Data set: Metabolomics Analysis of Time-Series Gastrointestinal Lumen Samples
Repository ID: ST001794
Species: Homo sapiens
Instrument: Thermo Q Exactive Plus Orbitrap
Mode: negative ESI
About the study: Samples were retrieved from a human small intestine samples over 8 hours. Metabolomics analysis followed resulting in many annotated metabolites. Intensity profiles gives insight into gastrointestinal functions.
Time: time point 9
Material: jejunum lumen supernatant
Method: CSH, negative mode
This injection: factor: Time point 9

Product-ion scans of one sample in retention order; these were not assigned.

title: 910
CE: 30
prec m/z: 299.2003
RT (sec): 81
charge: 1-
# mz	Relative
74.7981	12
217.0014	20
299.2002	1000

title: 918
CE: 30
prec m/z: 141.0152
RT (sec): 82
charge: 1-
# mz	Relative
70.2796	925
105.3544	1000

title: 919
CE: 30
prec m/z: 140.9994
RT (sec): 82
# mz	Relative
131.7487	1000

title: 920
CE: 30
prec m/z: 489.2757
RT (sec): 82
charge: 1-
# mz	Relative
283.1092	1000
489.2747	27

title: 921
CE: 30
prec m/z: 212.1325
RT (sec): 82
# mz	Relative
92.0489	296
134.0269	54
136.0420	233
140.9999	359
146.0958	444
148.1115	1000
156.0108	214

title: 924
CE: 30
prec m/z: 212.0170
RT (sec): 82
# mz	Relative
92.0488	341
134.0265	53
136.0421	232
140.9998	347
146.0957	449
148.1115	1000
156.0107	225

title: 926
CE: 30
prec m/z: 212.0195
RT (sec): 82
# mz	Relative
92.0488	311
136.0421	227
140.9998	327
146.0958	455
148.1115	1000
156.0107	229

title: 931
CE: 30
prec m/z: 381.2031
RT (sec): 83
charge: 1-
# mz	Relative
75.0191	11
209.0195	15
217.0012	18
241.2442	13
299.2004	1000
381.2021	169

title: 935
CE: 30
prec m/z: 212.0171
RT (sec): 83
# mz	Relative
92.0488	314
134.0264	60
136.0420	212
140.9997	334
146.0958	494
148.1114	1000
156.0109	215
212.0137	62

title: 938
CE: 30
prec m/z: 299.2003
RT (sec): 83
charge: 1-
# mz	Relative
74.7981	14
299.2002	1000

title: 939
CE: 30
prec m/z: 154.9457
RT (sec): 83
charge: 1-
# mz	Relative
120.8816	7
154.9457	1000

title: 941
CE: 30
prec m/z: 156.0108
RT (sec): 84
# mz	Relative
78.9717	23
79.9796	45
92.0489	436
101.9144	9
151.0593	10
156.0108	1000

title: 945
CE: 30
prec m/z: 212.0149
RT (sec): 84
# mz	Relative
92.0489	337
134.0266	49
136.0422	276
140.9999	358
146.0957	514
148.1115	1000
156.0108	234

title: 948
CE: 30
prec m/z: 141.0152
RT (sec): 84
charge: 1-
# mz	Relative
141.0191	1000

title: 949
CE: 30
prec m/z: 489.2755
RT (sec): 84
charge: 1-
# mz	Relative
283.1091	1000
489.2768	29

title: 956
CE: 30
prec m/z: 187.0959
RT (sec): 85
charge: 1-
# mz	Relative
97.0643	66
123.0798	15
125.0954	1000
143.1062	12
187.0959	602

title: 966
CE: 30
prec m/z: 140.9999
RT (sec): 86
# mz	Relative
76.5675	850
84.9697	1000
89.4519	774
90.0481	854
98.1050	788
130.3023	813

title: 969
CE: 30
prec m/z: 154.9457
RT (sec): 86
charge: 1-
# mz	Relative
154.9457	1000

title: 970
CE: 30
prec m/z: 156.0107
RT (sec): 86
# mz	Relative
78.9716	15
79.9793	20
92.0489	441
156.0108	1000

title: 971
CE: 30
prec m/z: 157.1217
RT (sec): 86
# mz	Relative
93.0522	25
96.9745	32
98.9371	24
113.9245	166
157.1218	1000

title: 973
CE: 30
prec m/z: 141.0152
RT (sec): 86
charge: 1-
# mz	Relative
130.0341	1000

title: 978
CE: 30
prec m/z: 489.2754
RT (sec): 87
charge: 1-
# mz	Relative
198.1093	11
198.1301	11
283.1092	1000
489.2744	31

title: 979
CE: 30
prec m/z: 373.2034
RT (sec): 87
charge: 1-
# mz	Relative
277.1807	19
277.2160	1000
304.2236	18
331.2652	15

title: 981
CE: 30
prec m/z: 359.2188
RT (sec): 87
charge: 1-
# mz	Relative
194.9389	12
277.1910	16
277.2159	1000
359.2188	171

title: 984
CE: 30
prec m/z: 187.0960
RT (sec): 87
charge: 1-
# mz	Relative
79.5572	14
85.1590	12
97.0642	59
111.5053	13
125.0955	1000
187.0961	580

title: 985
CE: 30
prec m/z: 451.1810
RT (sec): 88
# mz	Relative
154.9456	734
162.8213	18
172.9563	1000
183.7935	15
277.2153	144

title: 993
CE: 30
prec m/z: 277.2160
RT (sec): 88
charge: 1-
# mz	Relative
277.1448	10
277.2160	1000
277.3077	9

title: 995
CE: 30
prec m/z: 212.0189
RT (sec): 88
# mz	Relative
92.0489	304
134.0267	65
136.0420	253
140.9997	329
146.0957	453
148.1115	1000
156.0108	197

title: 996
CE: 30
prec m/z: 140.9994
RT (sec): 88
# mz	Relative
71.0225	880
82.0098	883
83.0389	923
138.1270	1000

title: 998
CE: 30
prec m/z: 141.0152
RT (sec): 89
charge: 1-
# mz	Relative
73.5154	777
75.7173	758
116.0639	1000

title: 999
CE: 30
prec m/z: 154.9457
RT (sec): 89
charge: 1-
# mz	Relative
70.9045	5
154.9457	1000

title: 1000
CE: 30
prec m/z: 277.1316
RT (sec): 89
# mz	Relative
198.0739	1000
233.2275	467
259.2055	449

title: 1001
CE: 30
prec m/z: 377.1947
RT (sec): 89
# mz	Relative
98.9703	637
277.2158	1000
278.2199	56
279.2215	50
334.3009	44

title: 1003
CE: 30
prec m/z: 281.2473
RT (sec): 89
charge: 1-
# mz	Relative
201.2654	16
281.2475	1000

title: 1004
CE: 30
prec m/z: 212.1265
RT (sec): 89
# mz	Relative
92.0489	287
136.0421	239
140.9998	360
146.0958	485
148.1114	1000
156.0108	194
212.1233	77

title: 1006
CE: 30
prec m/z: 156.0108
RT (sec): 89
# mz	Relative
78.9717	20
79.9795	41
92.0489	464
122.8935	11
156.0108	1000

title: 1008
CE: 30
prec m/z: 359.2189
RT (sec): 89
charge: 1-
# mz	Relative
194.9382	35
198.1039	12
198.1246	14
276.8877	27
276.9411	14
277.2159	1000
294.8958	12
359.2189	151

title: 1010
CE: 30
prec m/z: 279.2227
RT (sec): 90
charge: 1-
# mz	Relative
71.0117	8
83.9603	6
110.9046	6
176.9282	7
196.9336	12
279.2225	1000

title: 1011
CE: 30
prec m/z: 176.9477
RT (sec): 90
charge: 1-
# mz	Relative
76.9684	10
94.9791	94
156.9414	1000
158.9370	94
176.9473	196

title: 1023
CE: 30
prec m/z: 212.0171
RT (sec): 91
# mz	Relative
92.0489	317
134.0262	55
136.0419	198
140.9996	330
146.0957	507
148.1114	1000
156.0107	218

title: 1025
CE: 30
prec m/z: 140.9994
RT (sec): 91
# mz	Relative
100.3636	1000
102.8534	918

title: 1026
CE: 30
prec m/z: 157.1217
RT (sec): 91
# mz	Relative
93.0522	66
96.9746	81
98.9373	22
98.9704	24
113.9244	203
139.1794	15
157.1218	1000

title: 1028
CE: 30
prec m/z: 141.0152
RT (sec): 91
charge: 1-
# mz	Relative
73.8744	770
90.0423	863
94.5253	681
141.0186	1000

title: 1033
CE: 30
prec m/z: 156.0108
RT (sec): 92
# mz	Relative
78.9714	17
79.9796	10
92.0489	492
136.0388	9
149.8648	9
156.0108	1000

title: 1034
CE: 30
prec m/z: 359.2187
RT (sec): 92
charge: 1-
# mz	Relative
97.0034	51
117.0649	47
176.9280	109
194.9380	226
198.9154	100
198.9353	101
222.1252	57
276.8875	63
276.9410	257
277.2165	1000
294.8979	251
313.3160	67
359.2187	106

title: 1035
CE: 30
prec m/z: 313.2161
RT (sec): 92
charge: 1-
# mz	Relative
313.1284	11
313.2159	1000
313.3303	5

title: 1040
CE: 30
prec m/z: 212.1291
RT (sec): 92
# mz	Relative
92.0488	327
134.0262	52
136.0419	242
140.9999	328
146.0958	518
148.1114	1000
156.0106	206

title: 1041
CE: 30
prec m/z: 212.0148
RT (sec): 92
# mz	Relative
92.0489	312
134.0265	69
136.0420	268
140.9999	329
146.0958	480
148.1115	1000
156.0106	221

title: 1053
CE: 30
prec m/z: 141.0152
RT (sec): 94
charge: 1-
# mz	Relative
71.9419	684
141.0189	1000

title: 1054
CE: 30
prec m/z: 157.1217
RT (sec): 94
# mz	Relative
93.0522	45
96.9744	110
98.9378	34
113.9245	209
157.1217	1000

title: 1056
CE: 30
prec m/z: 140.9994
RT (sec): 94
# mz	Relative
87.3312	1000

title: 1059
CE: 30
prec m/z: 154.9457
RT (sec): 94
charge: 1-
# mz	Relative
154.9148	8
154.9457	1000

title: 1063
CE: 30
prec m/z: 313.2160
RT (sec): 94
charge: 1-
# mz	Relative
313.1328	5
313.2158	1000
313.3036	7
313.3230	7

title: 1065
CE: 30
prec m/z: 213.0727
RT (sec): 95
# mz	Relative
92.0489	13
93.0522	16
136.0423	13
137.0450	8
140.9998	14
142.0034	21
147.0993	48
148.1119	9
149.1149	100
156.0107	9
157.0141	14
197.1858	6
213.0767	1000

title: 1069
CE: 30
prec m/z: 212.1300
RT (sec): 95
# mz	Relative
92.0489	306
134.0265	67
136.0417	226
140.9997	310
146.0957	481
148.1114	1000
156.0106	199
212.1330	66

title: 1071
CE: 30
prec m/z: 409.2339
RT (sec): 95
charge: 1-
# mz	Relative
203.1129	35
283.2413	245
296.0464	32
306.7656	29
313.2161	1000
317.7158	34
327.2319	560
370.3816	28
391.2327	494
409.2382	304

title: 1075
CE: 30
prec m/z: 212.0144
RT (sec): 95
# mz	Relative
92.0489	331
134.0268	49
136.0422	261
140.9997	297
146.0957	513
148.1115	1000
156.0106	216
212.0138	72

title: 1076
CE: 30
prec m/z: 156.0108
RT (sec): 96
# mz	Relative
78.9719	20
79.9796	15
92.0489	438
156.0108	1000

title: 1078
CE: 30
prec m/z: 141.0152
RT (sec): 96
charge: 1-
# mz	Relative
91.1922	1000
119.7685	855

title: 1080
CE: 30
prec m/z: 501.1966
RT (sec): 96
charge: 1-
# mz	Relative
154.9456	692
172.9562	1000
279.1569	60
283.2434	136
327.2319	321
413.9865	71
